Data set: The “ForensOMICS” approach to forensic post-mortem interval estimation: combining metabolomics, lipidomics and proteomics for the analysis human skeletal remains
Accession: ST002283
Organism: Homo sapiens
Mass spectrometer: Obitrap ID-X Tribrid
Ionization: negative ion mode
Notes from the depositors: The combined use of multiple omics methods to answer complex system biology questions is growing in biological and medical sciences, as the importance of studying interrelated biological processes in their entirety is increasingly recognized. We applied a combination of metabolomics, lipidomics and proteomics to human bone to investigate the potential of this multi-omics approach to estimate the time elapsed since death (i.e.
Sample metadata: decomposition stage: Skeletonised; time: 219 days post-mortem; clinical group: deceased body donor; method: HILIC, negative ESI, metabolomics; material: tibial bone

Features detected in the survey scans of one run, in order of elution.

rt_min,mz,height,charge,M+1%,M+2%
10.35,935.731,7.3e4,1,80,-
10.35,890.731,4.9e4,1,62,-
10.35,925.701,3.8e4,1,57,51
10.35,698.619,3.3e4,-,-,-
10.35,492.896,3.1e4,-,-,-
10.37,672.604,6.5e4,1,48,34
10.37,870.726,3.6e4,1,57,-
10.38,845.699,1.3e5,1,69,30
10.38,685.647,1.1e5,1,48,-
10.38,607.601,6.9e4,1,42,-
10.38,661.639,3.7e4,-,-,-
10.38,906.701,3.6e4,1,67,92
10.39,712.643,1.4e5,1,58,-
10.39,702.614,1.3e5,1,42,-
10.39,716.629,1.0e5,1,50,47
10.39,737.639,5.9e4,1,61,-
10.39,937.719,3.6e4,-,-,-
10.40,884.600,2.7e4,-,-,-
10.41,919.597,1.2e5,-,-,-
10.41,731.596,6.8e4,1,61,-
10.41,806.719,6.2e4,1,45,-
10.41,839.614,3.6e4,-,-,-
10.41,729.634,3.6e4,-,-,-
10.41,644.380,3.0e4,-,-,-
10.41,799.503,2.7e4,-,-,-
10.42,710.661,5.5e4,1,65,-
10.42,704.614,5.1e4,1,44,-
10.42,962.631,3.7e4,-,-,-
10.42,892.642,3.4e4,-,-,-
10.43,877.551,1.2e5,-,-,-
10.43,824.657,1.1e5,1,57,-
10.43,773.659,8.2e4,1,60,-
10.43,824.542,4.8e4,-,-,-
10.43,709.611,4.5e4,-,-,-
10.43,887.675,3.2e4,-,-,-
10.43,850.783,3.1e4,-,-,-
10.44,714.615,1.2e5,1,66,-
10.44,668.609,7.4e4,1,49,-
10.44,717.565,3.0e4,-,-,-
10.45,479.481,8.4e4,1,43,-
